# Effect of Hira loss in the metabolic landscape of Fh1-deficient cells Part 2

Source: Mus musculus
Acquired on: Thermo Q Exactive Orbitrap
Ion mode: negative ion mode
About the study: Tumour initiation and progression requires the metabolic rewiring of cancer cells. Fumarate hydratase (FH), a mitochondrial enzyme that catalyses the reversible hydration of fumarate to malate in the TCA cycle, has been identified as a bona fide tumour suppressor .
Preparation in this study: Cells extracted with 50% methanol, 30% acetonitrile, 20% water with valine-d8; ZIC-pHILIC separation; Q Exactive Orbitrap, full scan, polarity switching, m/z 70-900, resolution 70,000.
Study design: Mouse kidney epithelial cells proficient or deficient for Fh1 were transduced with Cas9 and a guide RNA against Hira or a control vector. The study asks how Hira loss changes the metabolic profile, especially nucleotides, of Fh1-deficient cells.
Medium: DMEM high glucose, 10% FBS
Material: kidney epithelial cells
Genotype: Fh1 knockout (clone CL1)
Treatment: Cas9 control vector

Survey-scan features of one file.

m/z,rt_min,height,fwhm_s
565.048,12.76,2.6e7,10
96.960,12.82,3.7e6,5
91.022,12.82,3.7e6,11
145.062,12.90,3.4e6,6
78.959,12.90,2.5e6,24
179.056,12.90,2.2e6,5
146.046,12.90,2.0e6,5
611.145,12.90,1.9e6,5
308.058,12.90,1.5e6,5
170.997,12.90,1.3e6,33
96.960,12.92,4.3e6,10
402.995,12.92,2.7e6,21
426.023,12.92,1.4e6,15
129.092,12.92,1.3e6,50
121.030,12.92,1.2e6,11
505.988,12.94,2.9e7,15
603.966,12.94,2.0e6,18
527.957,12.94,1.8e6,15
87.045,12.94,1.7e6,5
96.970,12.97,2.4e7,30
89.024,12.99,1.4e6,26
259.022,13.01,6.5e6,9
357.000,13.01,3.0e6,10
168.981,13.11,2.2e6,9
93.035,13.17,2.2e6,18
96.960,13.22,6.0e6,14
101.061,13.26,8.0e6,14
196.895,13.26,2.3e6,55
184.986,13.30,5.1e6,16
236.023,13.32,1.8e7,9
191.020,13.34,1.4e6,36
611.145,13.36,5.8e6,10
305.069,13.36,2.0e6,9
93.035,13.40,2.1e6,16
138.971,13.43,1.2e6,6
121.030,13.43,1.2e6,35
87.045,13.47,1.6e6,33
166.975,13.51,6.9e6,9
334.958,13.51,2.8e6,6
96.960,13.53,4.4e7,13
264.942,13.53,1.7e7,9
176.926,13.53,1.7e6,9
96.970,13.55,1.6e7,23
96.960,13.57,4.4e7,5
194.927,13.57,2.7e7,9
101.061,13.57,8.3e6,19
216.909,13.57,1.8e6,8
87.045,13.57,1.6e6,251
91.022,13.59,3.5e6,19
89.024,13.59,1.4e6,33
173.009,13.61,2.0e6,9
129.092,13.61,1.4e6,23
282.953,13.66,1.8e6,40
194.937,13.68,2.7e6,29
121.030,13.70,1.3e6,13
101.061,13.76,8.1e6,15
482.962,13.76,6.4e6,18
96.970,13.85,8.5e6,52
93.035,13.91,2.1e6,29
194.946,13.93,2.7e6,44
101.061,13.99,7.5e6,5
89.024,13.99,1.3e6,6
91.022,14.08,3.4e6,21
422.088,14.14,1.2e7,9
191.020,14.18,1.4e7,62
89.024,14.22,1.3e6,26
129.092,14.25,1.3e6,32
91.022,14.29,3.5e6,13
579.028,14.39,1.4e7,10
129.092,14.39,1.3e6,32
91.022,14.41,3.5e6,16
93.035,14.46,2.1e6,57
196.895,14.48,1.9e6,89
171.139,14.52,1.8e6,9
338.989,14.54,1.7e6,67
89.024,14.54,1.3e6,10
91.022,14.75,3.4e6,11
89.025,14.75,1.2e6,14
171.139,14.77,1.8e6,20
101.061,14.79,7.9e6,19
91.022,14.86,3.4e6,56
129.092,15.13,1.3e6,23
101.061,15.15,7.7e6,13
89.025,15.22,1.2e6,25
145.098,15.24,6.3e6,9
171.139,15.24,1.9e6,25
237.125,15.26,1.2e6,176
129.092,15.30,1.2e6,8
101.061,15.36,7.8e6,5
93.035,15.36,2.1e6,41
171.139,15.45,1.9e6,17
129.092,15.45,1.2e6,13
89.025,15.45,1.2e6,8
101.061,15.47,7.9e6,6
173.104,15.66,1.0e7,14
129.092,15.68,1.3e6,48
101.061,15.72,8.0e6,9
89.025,15.72,1.2e6,37
101.061,15.85,7.7e6,8
121.030,15.85,1.2e6,274
91.022,16.04,3.3e6,13
93.035,16.17,2.0e6,57
101.061,16.38,7.7e6,14
101.061,16.66,7.7e6,28
96.970,16.66,2.8e6,17
171.139,16.66,1.8e6,49
129.092,16.68,1.3e6,17
96.970,16.85,2.6e6,54
129.092,16.85,1.2e6,37
101.061,17.08,7.4e6,17
91.022,17.08,3.4e6,68
93.035,17.08,2.1e6,211
91.022,17.49,3.1e6,8
129.092,17.55,1.2e6,6
171.139,17.60,1.8e6,78
100.986,17.62,4.1e6,4
89.025,17.64,1.3e6,14
101.061,17.66,7.9e6,38
91.022,17.66,3.3e6,14
80.012,17.68,3.1e6,5
140.978,17.72,6.9e6,5
101.061,17.74,6.1e6,6
101.061,17.80,5.9e6,14
96.988,17.80,3.3e6,9
389.878,17.80,2.3e6,18
164.978,17.80,1.4e6,24
468.856,17.82,1.3e6,19
665.780,17.84,8.4e6,14
202.953,17.84,4.4e6,20
348.388,17.84,4.4e6,16
246.943,17.84,1.5e6,20
190.944,17.84,1.4e6,20
334.897,17.87,1.2e8,18
100.986,17.87,7.9e7,24
166.957,17.87,5.8e7,24
122.968,17.87,5.3e7,24
440.861,17.87,4.6e7,18
612.797,17.87,3.9e7,16
506.833,17.87,3.5e7,18
184.968,17.87,2.7e7,24
546.826,17.87,1.9e7,18
718.762,17.87,1.3e7,15
559.815,17.87,1.1e7,15
80.012,17.87,8.9e6,21
277.925,17.87,8.2e6,11
171.960,17.87,7.9e6,15
632.793,17.87,6.7e6,13
652.790,17.87,5.8e6,15
738.758,17.87,5.2e6,13
343.897,17.87,5.2e6,10
771.744,17.87,5.0e6,14
579.810,17.87,4.9e6,15
310.935,17.87,4.4e6,18
204.971,17.87,4.1e6,23
376.907,17.87,3.9e6,19
145.984,17.87,3.5e6,21
416.900,17.87,3.1e6,18
190.955,17.87,3.0e6,20
844.723,17.87,2.8e6,11
877.710,17.87,2.6e6,11
362.892,17.87,2.4e6,20
758.753,17.87,2.3e6,13
560.317,17.87,2.1e6,13
613.299,17.87,2.0e6,13
449.862,17.87,2.0e6,12
666.282,17.87,2.0e6,13
707.771,17.87,1.8e6,13
489.854,17.87,1.8e6,6
402.884,17.87,1.8e6,18
237.932,17.87,1.6e6,19
897.707,17.87,1.5e6,10
789.406,17.87,1.3e6,11
866.718,17.87,1.3e6,11
228.932,17.89,1.8e8,20
162.960,17.89,1.5e8,23
400.868,17.89,1.5e8,18
824.727,17.89,2.5e7,15
685.775,17.89,6.7e6,11
270.943,17.89,5.4e6,18
453.851,17.89,4.3e6,14
96.988,17.89,3.9e6,5
791.740,17.89,3.4e6,14
356.905,17.89,3.3e6,20
296.920,17.89,2.8e6,18
802.744,17.89,2.5e6,14
482.872,17.89,2.4e6,18
526.827,17.89,1.9e6,16
696.780,17.89,1.5e6,16
643.798,17.89,1.4e6,15
408.884,17.89,1.4e6,13
388.888,17.89,1.3e6,10
522.864,17.89,1.3e6,14
294.904,17.91,1.2e8,20
347.886,17.91,4.4e7,18
367.883,17.91,4.0e7,18
268.925,17.91,3.3e7,20
144.975,17.91,2.9e7,19
312.915,17.91,1.7e7,20
484.851,17.91,1.1e7,18
378.887,17.91,5.1e6,20
